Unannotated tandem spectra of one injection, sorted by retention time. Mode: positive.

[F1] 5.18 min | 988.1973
193.0497, 21; 237.0740, 16; 337.2517, 12; 355.2634, 63; 356.2686, 14; 373.2742, 44; 374.2770, 13; 385.0902, 15; 391.2834, 59; 392.2878, 16; 408.3123, 12; 413.2660, 100; 414.2661, 20; 429.1168, 14; 577.1340, 22; 578.1409, 11; 595.1403, 13; 597.4163, 21; 597.9131, 15; 781.5593, 13; 782.5671, 10; 803.5430, 19

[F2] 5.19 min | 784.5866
159.1164, 4; 199.1489, 3; 247.1680, 4; 309.2577, 4; 319.2429, 6; 337.2526, 26; 338.2570, 8; 339.2641, 4; 355.2629, 81; 356.2672, 20; 357.2781, 36; 358.2824, 8; 373.2740, 68; 374.2776, 16; 375.2894, 11; 391.2844, 100; 392.2872, 31; 393.2931, 4; 781.5654, 7; 782.5620, 4

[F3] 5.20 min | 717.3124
211.1244, 4; 225.1019, 5; 239.1220, 5; 241.1334, 3; 271.1421, 11; 276.2018, 3; 299.1385, 100; 300.1430, 19; 301.1378, 4; 373.2664, 7; 415.2900, 4; 431.1842, 28; 432.1911, 7; 585.2734, 16

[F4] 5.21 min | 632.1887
278.0728, 26; 279.0791, 17; 292.0889, 100; 293.0921, 18; 294.0845, 36; 382.1363, 10; 406.1323, 22; 408.1491, 30; 409.1481, 11; 410.1452, 12; 424.1416, 29; 425.1470, 11; 426.1599, 35; 428.1582, 14; 452.1402, 74; 453.1479, 20; 454.1411, 20; 470.1517, 98; 471.1584, 42; 472.1516, 37; 473.1548, 11; 632.1904, 31

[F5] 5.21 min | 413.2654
83.0867, 1; 85.0281, 5; 85.1000, 2; 122.0295, 1; 129.0671, 1; 167.1042, 1; 185.1295, 1; 223.1542, 2; 227.1357, 1; 291.1569, 2; 351.1771, 1; 357.2729, 4; 372.0882, 1; 377.3627, 2; 392.2417, 2; 392.7428, 2; 393.2681, 2; 402.2538, 2; 410.7497, 1; 411.2444, 3; 411.3011, 4; 413.2673, 100

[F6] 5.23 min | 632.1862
278.0733, 16; 292.0888, 65; 293.0911, 22; 294.0852, 24; 305.0950, 10; 382.1346, 11; 406.1327, 13; 408.1494, 19; 410.1538, 9; 424.1485, 19; 426.1617, 19; 427.1609, 7; 452.1420, 53; 453.1474, 22; 454.1407, 25; 455.1400, 9; 470.1515, 100; 471.1549, 47; 472.1521, 27; 473.1523, 10; 614.1815, 10; 632.1855, 52

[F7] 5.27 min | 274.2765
79.0559, 2; 85.1027, 2; 87.0324, 2; 88.0760, 2; 111.1151, 2; 119.0839, 4; 141.0323, 3; 147.1267, 2; 177.0598, 1; 194.1160, 1; 200.1027, 2; 200.1349, 2; 212.1637, 3; 212.2323, 1; 213.2413, 2; 237.2413, 1; 244.1433, 2; 245.1438, 2; 254.2511, 2; 255.2045, 4; 256.2660, 10; 274.2729, 100

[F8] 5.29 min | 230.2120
147.0772, 6; 155.0481, 8; 170.1570, 5; 180.0969, 6; 202.2169, 29; 203.2215, 5; 203.9860, 5; 211.2103, 4; 212.1799, 6; 212.2424, 5; 230.2121, 100

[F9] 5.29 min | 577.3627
118.0621, 4; 121.0986, 4; 130.0614, 3; 132.0884, 4; 146.0603, 8; 159.0903, 13; 160.0933, 6; 170.0580, 5; 188.0699, 100; 189.0785, 12; 205.0961, 75; 206.1006, 7; 237.1636, 3; 319.2379, 6; 337.2589, 6; 355.2664, 4; 440.2522, 3; 531.3660, 6; 559.3528, 13; 560.3565, 8; 577.3671, 92

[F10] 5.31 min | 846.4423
119.0855, 47; 120.0862, 5; 135.0787, 33; 136.0829, 4; 241.1334, 3; 281.1406, 13; 282.1439, 4; 415.2117, 100; 416.2074, 21; 432.2358, 23; 433.2459, 11; 437.1950, 22

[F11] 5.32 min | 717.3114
144.1006, 5; 180.0779, 3; 221.1393, 3; 241.1319, 6; 271.1449, 10; 297.1868, 4; 298.1575, 4; 299.1384, 100; 300.1419, 13; 355.2619, 7; 357.1477, 3; 364.0623, 3; 391.2932, 3; 405.1828, 4; 413.1653, 4; 430.1958, 4; 431.1796, 22; 448.2039, 3; 585.2717, 15; 587.2856, 4; 701.3004, 4; 714.3687, 4

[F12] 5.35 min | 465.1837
131.0861, 3; 175.1606, 4; 192.1323, 4; 202.0358, 7; 210.0878, 3; 225.0777, 3; 226.0826, 6; 240.0966, 4; 241.1096, 12; 242.1133, 9; 243.0678, 3; 247.0533, 7; 265.1739, 4; 268.1354, 8; 272.0717, 12; 273.0783, 4; 283.1593, 29; 284.1617, 10; 314.1239, 9; 422.1314, 16; 423.1382, 10; 465.1849, 100

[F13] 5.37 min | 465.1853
121.1079, 7; 122.1058, 7; 140.0148, 6; 213.1239, 6; 231.0341, 9; 239.0881, 7; 241.1121, 27; 247.0567, 9; 272.0753, 33; 274.0709, 8; 283.1564, 44; 284.1575, 14; 314.1233, 16; 315.1284, 6; 367.3265, 8; 372.7057, 7; 407.2154, 8; 422.1216, 10; 423.1328, 12; 423.1791, 10; 446.3304, 12; 465.1827, 100

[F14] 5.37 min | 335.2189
81.0716, 3; 93.0675, 6; 95.0863, 3; 115.0605, 3; 133.1015, 3; 134.0241, 3; 137.1283, 3; 189.1272, 5; 203.1517, 3; 210.1106, 3; 227.2002, 2; 242.2583, 2; 257.1748, 4; 257.2105, 5; 286.2694, 3; 294.7876, 4; 297.1136, 3; 300.2104, 3; 301.1681, 3; 308.2653, 3; 333.2311, 3; 335.2208, 100

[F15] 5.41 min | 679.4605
134.0826, 1; 175.1254, 1; 178.1159, 2; 179.1040, 1; 200.0452, 1; 247.1685, 1; 281.1452, 1; 291.2141, 2; 297.1289, 1; 309.1878, 2; 310.2816, 1; 339.1599, 1; 353.2087, 1; 357.2270, 2; 370.2298, 1; 389.1627, 2; 529.9232, 2; 584.2881, 2; 636.6207, 2; 657.1267, 2; 677.3718, 1; 679.4611, 100

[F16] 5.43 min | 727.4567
133.0872, 9; 185.1265, 5; 332.2881, 7; 335.1643, 10; 335.2173, 15; 336.1825, 5; 339.2600, 6; 357.2795, 12; 358.2858, 7; 359.2883, 6; 360.3590, 5; 397.2705, 6; 407.2016, 6; 413.2230, 5; 415.2832, 100; 416.2881, 36; 433.2937, 25; 434.2857, 8; 533.3229, 6; 637.0099, 5; 667.3234, 5; 725.3995, 7

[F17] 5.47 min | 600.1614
115.0531, 5; 215.0839, 4; 242.0947, 3; 266.0723, 20; 267.0768, 5; 276.0572, 9; 277.0617, 5; 278.0717, 18; 279.0740, 6; 280.0743, 5; 292.0876, 6; 294.0681, 20; 296.0627, 7; 392.1229, 5; 410.1301, 60; 411.1335, 15; 412.1269, 21; 413.1290, 4; 454.1200, 24; 455.1216, 7; 456.1178, 6; 600.1595, 100

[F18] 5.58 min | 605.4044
165.0904, 100; 166.0954, 11; 211.0738, 3; 212.1573, 4; 280.0723, 5; 429.3772, 11; 430.3740, 6; 581.2444, 3; 603.2006, 4

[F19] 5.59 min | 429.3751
109.0925, 6; 117.0731, 6; 123.1183, 6; 163.0726, 6; 165.0901, 100; 166.0553, 8; 166.0929, 11; 179.1019, 11; 185.0960, 7; 199.1282, 5; 201.1419, 6; 205.1261, 13; 215.1479, 6; 251.1511, 6; 257.1741, 6; 258.9899, 6; 346.1398, 5; 355.2664, 7; 395.2876, 6; 405.1579, 6; 409.2550, 6; 427.2329, 7

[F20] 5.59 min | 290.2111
81.0687, 6; 85.0658, 8; 95.0884, 8; 103.0520, 7; 109.1043, 5; 121.0669, 17; 121.1041, 7; 123.0244, 6; 175.1088, 8; 177.1611, 5; 178.0856, 90; 179.0901, 12; 234.1500, 73; 235.1484, 15; 238.1519, 7; 241.2756, 6; 270.2348, 7; 270.2817, 17; 271.2880, 17; 280.2345, 10; 288.2892, 39; 290.2121, 100

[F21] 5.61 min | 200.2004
88.0732, 4; 117.0703, 5; 126.0858, 6; 179.8291, 6; 200.1985, 100

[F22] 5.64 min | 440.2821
87.0421, 4; 123.1146, 6; 135.1175, 6; 143.0784, 6; 150.1282, 5; 186.0835, 5; 191.0866, 4; 196.1118, 5; 198.9905, 6; 230.1568, 5; 237.1095, 5; 240.0953, 4; 268.2654, 10; 278.2141, 5; 299.2582, 100; 300.2610, 15; 301.2566, 7; 422.2540, 12; 438.1956, 11; 438.2390, 6; 438.3172, 21; 440.2781, 21

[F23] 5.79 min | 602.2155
243.1034, 12; 276.0542, 23; 277.0620, 11; 278.0721, 75; 279.0760, 16; 280.0759, 17; 281.0734, 13; 292.0887, 49; 380.1190, 11; 394.1388, 16; 410.1334, 13; 412.1306, 14; 422.1659, 100; 423.1739, 27; 424.1670, 35; 440.1774, 46; 441.1826, 24; 442.1748, 34; 456.1367, 18; 584.2159, 24; 585.1957, 14; 586.1965, 12

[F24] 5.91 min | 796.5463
89.0585, 6; 136.0829, 3; 151.1479, 3; 177.1068, 5; 221.1471, 4; 282.2824, 5; 319.1448, 5; 375.0285, 4; 397.1723, 3; 413.2006, 4; 454.2801, 3; 488.2634, 4; 585.5222, 3; 643.3942, 4; 663.4572, 4; 685.3919, 3; 707.4256, 4; 739.4313, 4; 745.1125, 3; 792.5703, 6; 793.4742, 4; 796.5488, 100

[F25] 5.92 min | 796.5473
89.0588, 3; 143.0930, 2; 151.1115, 3; 177.0648, 3; 177.1087, 5; 193.0778, 2; 293.2463, 2; 296.1952, 3; 455.3521, 3; 582.8839, 3; 609.2759, 3; 648.3680, 3; 693.0680, 3; 732.4387, 3; 764.9582, 3; 792.5085, 3; 792.6063, 3; 793.4786, 3; 793.5628, 3; 793.9776, 3; 794.5002, 3; 796.5498, 100

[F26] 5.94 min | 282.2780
81.0697, 5; 95.0836, 4; 97.1018, 4; 99.0312, 5; 99.0803, 4; 108.0504, 4; 112.9962, 6; 121.1002, 7; 129.0727, 4; 133.0937, 5; 137.0978, 4; 148.1160, 4; 177.0189, 4; 183.1417, 5; 203.0357, 5; 230.1353, 4; 242.1340, 7; 245.2760, 4; 252.2642, 10; 264.0688, 4; 264.2705, 11; 282.2798, 100

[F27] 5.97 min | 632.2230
115.0514, 7; 117.0696, 9; 145.0645, 26; 175.0756, 9; 177.0905, 75; 178.0941, 14; 179.1059, 15; 277.0648, 6; 278.0717, 14; 292.0891, 50; 293.0922, 14; 294.0849, 18; 436.1143, 6; 453.1515, 9; 468.1711, 48; 469.1805, 18; 470.1702, 18; 614.2124, 100; 615.2155, 47; 616.2111, 35; 617.2183, 12; 632.2275, 13

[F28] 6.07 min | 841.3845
129.0683, 7; 141.0671, 4; 144.0948, 4; 174.1351, 6; 207.1190, 7; 221.1432, 4; 279.2119, 9; 280.2256, 4; 340.2357, 5; 399.2557, 5; 481.2621, 7; 599.3276, 4; 601.2922, 6; 721.3416, 13; 722.3395, 5; 781.3555, 13; 781.4162, 4; 782.3670, 21; 837.3785, 5; 837.5146, 7; 839.4275, 34; 841.3860, 100

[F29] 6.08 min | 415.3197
85.0284, 12; 95.0846, 9; 116.0298, 5; 119.0820, 7; 121.0985, 7; 123.1199, 9; 135.1180, 8; 144.0945, 7; 145.1018, 10; 147.1156, 6; 161.0961, 6; 161.1430, 7; 165.1298, 5; 173.1004, 6; 175.1110, 7; 231.0914, 6; 243.2072, 7; 261.2337, 6; 331.0168, 6; 397.3052, 14; 413.3459, 10; 415.3190, 100

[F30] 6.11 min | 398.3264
85.0271, 34; 86.0334, 4; 99.0417, 4; 107.0886, 6; 117.0726, 4; 137.0608, 4; 144.1085, 4; 193.1958, 8; 219.2126, 5; 235.1542, 4; 237.2201, 6; 280.2698, 4; 291.2773, 4; 296.2896, 9; 313.7466, 6; 339.2498, 4; 358.0565, 5; 361.3188, 4; 367.0602, 4; 370.2426, 5; 396.3118, 66; 398.3293, 100

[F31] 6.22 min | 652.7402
85.0997, 27; 87.0426, 15; 89.0586, 85; 124.0794, 20; 133.0845, 100; 144.0764, 22; 146.0936, 14; 155.0978, 16; 166.0899, 19; 177.1111, 58; 188.1017, 19; 210.1189, 27; 221.1380, 28; 243.1505, 17; 247.2063, 36; 254.1432, 21; 291.2306, 29; 407.2052, 22; 451.2343, 22; 647.0580, 24; 650.7487, 46; 651.0817, 59

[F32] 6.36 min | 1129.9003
149.1315, 4; 163.1482, 4; 195.1373, 5; 249.1844, 4; 263.2006, 4; 323.2729, 5; 341.2834, 12; 342.2861, 3; 359.2944, 100; 360.2978, 25; 735.5936, 7; 736.5956, 3; 753.6026, 30; 754.6069, 16; 755.6091, 4

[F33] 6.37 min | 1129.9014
149.1328, 4; 163.1478, 4; 177.1632, 3; 195.1375, 5; 209.1544, 3; 249.1840, 4; 263.2002, 4; 323.2739, 6; 341.2837, 12; 359.2945, 100; 360.2977, 24; 361.3006, 3; 735.5905, 7; 736.5948, 4; 753.6027, 32; 754.6050, 16; 755.6075, 4

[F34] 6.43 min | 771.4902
89.0591, 2; 131.0713, 1; 133.0839, 1; 166.0878, 1; 243.1216, 1; 254.1418, 1; 261.2219, 1; 292.2414, 1; 300.2904, 1; 305.2406, 1; 420.2278, 1; 435.2140, 1; 645.3546, 1; 685.3730, 2; 750.5200, 1; 767.5322, 4; 768.5325, 4; 768.9828, 2; 769.4146, 1; 769.4777, 2; 769.5490, 1; 771.4868, 100

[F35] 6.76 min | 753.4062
87.0464, 3; 119.0884, 3; 133.0956, 3; 135.1131, 2; 141.0988, 2; 199.1284, 3; 221.1403, 2; 393.2718, 3; 453.2961, 4; 513.3244, 7; 571.3626, 4; 573.3497, 5; 574.3525, 3; 633.3575, 11; 635.3785, 2; 693.3882, 21; 694.3887, 6; 750.4123, 3; 750.4955, 3; 751.4312, 16; 751.5180, 16; 753.4026, 100

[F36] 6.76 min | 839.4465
89.0605, 9; 335.2461, 7; 373.3038, 8; 479.3137, 10; 538.3594, 8; 539.3221, 12; 598.3789, 12; 599.3561, 25; 657.3950, 7; 659.3740, 14; 660.3839, 10; 719.3902, 15; 777.4366, 22; 778.4316, 15; 779.4192, 20; 781.4260, 8; 793.1469, 8; 835.4809, 7; 836.4590, 12; 836.8416, 9; 837.4664, 66; 839.4431, 100

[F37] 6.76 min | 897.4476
133.0995, 4; 145.1014, 4; 173.1297, 5; 177.1143, 6; 183.1118, 4; 395.2925, 5; 396.3071, 4; 537.3264, 10; 597.3452, 11; 598.3502, 4; 657.3610, 6; 717.4029, 9; 718.3950, 4; 777.4033, 9; 778.4127, 7; 816.4572, 4; 835.4338, 8; 837.4341, 20; 838.4481, 10; 839.4337, 5; 895.4591, 12; 897.4529, 100

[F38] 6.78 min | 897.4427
170.1034, 4; 187.1479, 3; 241.1608, 3; 477.3015, 4; 538.3218, 3; 597.3359, 4; 657.3541, 5; 658.3703, 3; 661.4426, 3; 715.4057, 3; 717.3690, 6; 718.3696, 6; 777.4005, 10; 778.3933, 8; 778.4444, 4; 835.4604, 4; 837.4289, 14; 838.4242, 9; 893.4875, 4; 894.5458, 4; 895.4580, 14; 897.4427, 100

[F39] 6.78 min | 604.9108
89.0600, 44; 90.0646, 28; 117.0929, 44; 122.0617, 32; 128.1586, 35; 133.0824, 34; 139.0271, 25; 155.0985, 31; 165.0926, 61; 177.1088, 58; 199.0871, 26; 221.1374, 26; 272.2335, 31; 290.2267, 31; 375.2404, 33; 396.7812, 26; 564.3591, 30; 567.3071, 39; 586.4564, 26; 601.3641, 32; 603.0359, 47; 603.3816, 100

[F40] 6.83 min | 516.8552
87.0454, 14; 89.0576, 100; 117.0921, 15; 133.0854, 80; 166.0884, 15; 177.1103, 50; 188.1033, 27; 210.1172, 28; 221.1352, 20; 254.1424, 52; 276.1543, 21; 279.2052, 28; 333.1799, 20; 345.2509, 13; 417.2375, 40; 417.7374, 19; 505.8609, 14; 508.3384, 69; 508.8439, 51; 509.3494, 29; 514.4185, 19; 516.8569, 100

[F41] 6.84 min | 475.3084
80.0548, 4; 85.1010, 5; 89.0586, 21; 133.0844, 25; 146.0926, 4; 155.0997, 6; 166.0898, 8; 177.1134, 12; 188.1034, 6; 232.1272, 6; 233.2216, 3; 254.1445, 5; 307.1171, 4; 351.2088, 4; 373.2134, 13; 373.7210, 3; 377.2161, 5; 464.3213, 9; 464.8219, 4; 472.3440, 5; 473.3547, 9; 475.3072, 100

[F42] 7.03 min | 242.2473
85.1009, 7; 139.0769, 1; 208.0441, 1; 225.1830, 1; 242.2489, 100

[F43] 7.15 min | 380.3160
100.0729, 20; 109.0982, 15; 115.0738, 9; 118.0867, 100; 119.0906, 8; 123.1236, 10; 135.1192, 9; 148.1223, 10; 149.1339, 11; 164.1495, 9; 223.2076, 8; 245.2090, 8; 245.2240, 9; 261.1828, 11; 292.2246, 8; 307.3116, 9; 334.3025, 9; 362.3037, 8; 363.8473, 9; 378.3034, 8; 378.3361, 20; 380.3181, 68

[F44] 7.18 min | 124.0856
123.0531, 4; 123.0903, 16; 124.0856, 100

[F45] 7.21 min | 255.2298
81.0664, 28; 85.0967, 46; 139.1135, 33; 149.1337, 56; 153.1294, 38; 163.1483, 54; 177.1116, 51; 219.2141, 100

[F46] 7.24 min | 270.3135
85.1007, 7; 93.0714, 7; 106.0764, 9; 107.0855, 14; 113.1337, 9; 119.0839, 9; 121.0990, 8; 156.1243, 8; 157.0756, 5; 169.1041, 8; 177.1676, 7; 202.1399, 9; 203.1418, 6; 229.1188, 6; 253.2151, 7; 268.3003, 7; 268.3382, 6; 270.3164, 100

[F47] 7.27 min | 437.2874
84.0796, 3; 89.0602, 8; 98.9673, 5; 98.9857, 25; 100.9883, 3; 116.9954, 5; 133.0861, 13; 152.0779, 5; 157.1228, 3; 175.1438, 2; 239.1473, 12; 303.2316, 2; 317.2428, 10; 325.1050, 3; 337.2320, 3; 377.2646, 24; 378.2831, 5; 391.3270, 3; 417.3835, 3; 418.7616, 6; 435.3739, 6; 437.2864, 100

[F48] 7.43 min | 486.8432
89.0582, 68; 90.0634, 16; 133.0870, 100; 144.0754, 17; 155.0986, 30; 166.0910, 57; 177.1100, 51; 188.1027, 37; 210.1178, 46; 221.1373, 30; 232.1251, 17; 254.1462, 19; 255.2675, 17; 271.2089, 18; 293.2228, 18; 370.7286, 31; 373.2160, 59; 374.2132, 18; 475.8510, 24; 478.3339, 58; 478.8452, 26; 485.3343, 16

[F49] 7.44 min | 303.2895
80.0507, 9; 89.0597, 24; 90.0618, 24; 92.0542, 9; 99.1193, 15; 107.0686, 100; 108.0724, 13; 141.1621, 17; 157.1029, 10; 212.2301, 11; 275.2411, 9; 301.1916, 9; 303.2873, 18

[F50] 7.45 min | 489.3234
89.0570, 13; 113.1302, 5; 133.0826, 11; 166.0861, 11; 178.1175, 4; 178.1833, 3; 210.1110, 6; 211.2425, 4; 217.0466, 3; 287.6842, 6; 293.7231, 4; 333.1859, 5; 337.2448, 3; 340.2189, 7; 373.2163, 5; 441.3167, 3; 478.3371, 13; 478.4035, 3; 478.8303, 5; 481.2723, 4; 487.3191, 10; 489.3226, 100

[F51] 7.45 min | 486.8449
85.1019, 25; 87.0455, 26; 89.0585, 100; 117.0901, 30; 133.0863, 66; 134.0848, 28; 144.0791, 35; 177.1094, 51; 188.1007, 38; 199.1232, 35; 232.1298, 34; 243.1607, 33; 276.1524, 27; 293.2193, 31; 315.2320, 23; 333.1919, 55; 343.3344, 26; 373.2107, 73; 475.8513, 30; 478.3396, 34; 485.3426, 47; 486.8477, 42

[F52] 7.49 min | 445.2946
89.0643, 8; 93.0705, 4; 98.9834, 8; 109.0998, 6; 125.1308, 5; 133.0605, 6; 133.0861, 12; 165.0889, 8; 177.1033, 4; 202.1071, 4; 203.1492, 5; 217.1591, 4; 269.1399, 5; 323.2389, 6; 325.2757, 5; 329.1964, 5; 427.3221, 6; 427.3612, 19; 429.3424, 5; 442.4322, 6; 443.3659, 9; 445.2960, 100

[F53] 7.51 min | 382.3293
81.0715, 6; 83.0832, 5; 87.0456, 5; 97.1040, 8; 118.0856, 100; 135.0882, 4; 135.1219, 4; 137.1311, 4; 164.1511, 5; 265.2529, 6; 301.1885, 5; 334.3306, 7; 336.3246, 10; 337.3284, 6; 338.3426, 4; 344.3123, 4; 356.3420, 6; 364.3440, 9; 366.3824, 5; 380.2192, 8; 380.3373, 11; 382.3348, 37

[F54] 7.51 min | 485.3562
133.0886, 6; 177.1166, 8; 198.1111, 5; 206.1198, 10; 211.1142, 7; 243.1971, 5; 253.8575, 5; 271.2061, 4; 293.2733, 5; 303.2380, 5; 309.2774, 4; 333.1947, 4; 336.3355, 5; 414.2495, 5; 444.1639, 10; 469.3399, 7; 475.8630, 8; 482.3343, 5; 482.4102, 10; 482.4404, 10; 483.4016, 23; 485.3583, 100

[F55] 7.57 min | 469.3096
86.0990, 5; 89.0588, 4; 116.0747, 4; 123.1131, 7; 133.0868, 8; 147.1185, 4; 161.1290, 5; 188.0707, 6; 189.1376, 4; 241.1206, 4; 271.1328, 6; 352.2206, 5; 420.3856, 5; 431.3654, 6; 434.3159, 5; 449.3613, 6; 449.3864, 6; 463.3209, 5; 466.5370, 7; 467.4000, 5; 467.5382, 9; 469.3131, 100

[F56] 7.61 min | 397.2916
83.0852, 4; 85.0270, 5; 111.1186, 3; 114.0659, 5; 121.0634, 4; 123.1154, 5; 137.0587, 7; 150.8065, 5; 173.0992, 5; 177.0792, 3; 184.0319, 3; 201.1242, 4; 255.2143, 5; 283.2852, 4; 299.1602, 3; 305.3023, 3; 322.2693, 3; 356.9971, 3; 367.9881, 3; 378.2969, 4; 395.2106, 4; 397.2897, 100

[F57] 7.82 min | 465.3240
85.0990, 7; 89.0582, 7; 98.9826, 16; 109.0973, 8; 119.1014, 10; 124.0790, 9; 137.0980, 7; 165.0122, 8; 166.0943, 8; 187.0766, 7; 214.2098, 7; 233.1902, 7; 267.0043, 7; 289.2898, 9; 305.1180, 7; 311.2824, 6; 358.3328, 7; 360.1277, 8; 405.3057, 28; 406.3001, 13; 445.3798, 10; 465.3229, 100

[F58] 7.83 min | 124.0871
107.0813, 2; 124.0863, 100

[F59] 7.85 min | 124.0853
123.0886, 13; 124.0393, 2; 124.0864, 100

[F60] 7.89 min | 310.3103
109.1029, 10; 111.1150, 15; 123.1187, 7; 133.1043, 6; 135.0865, 9; 135.1144, 11; 141.1128, 8; 145.1038, 8; 149.1316, 9; 151.0975, 8; 151.1449, 7; 156.1403, 10; 165.0700, 7; 179.1469, 8; 184.2145, 8; 195.1729, 6; 207.1631, 6; 240.2353, 8; 242.1755, 6; 268.3005, 8; 293.2830, 12; 310.3116, 100

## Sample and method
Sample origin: Homo sapiens
Mass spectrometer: maXis impact HD
Extract: 90% ethanol-water
Method: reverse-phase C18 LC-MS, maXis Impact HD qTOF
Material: stool (fecal swab)
Project: American Gut Phase 1 - Metabolomics
Accession: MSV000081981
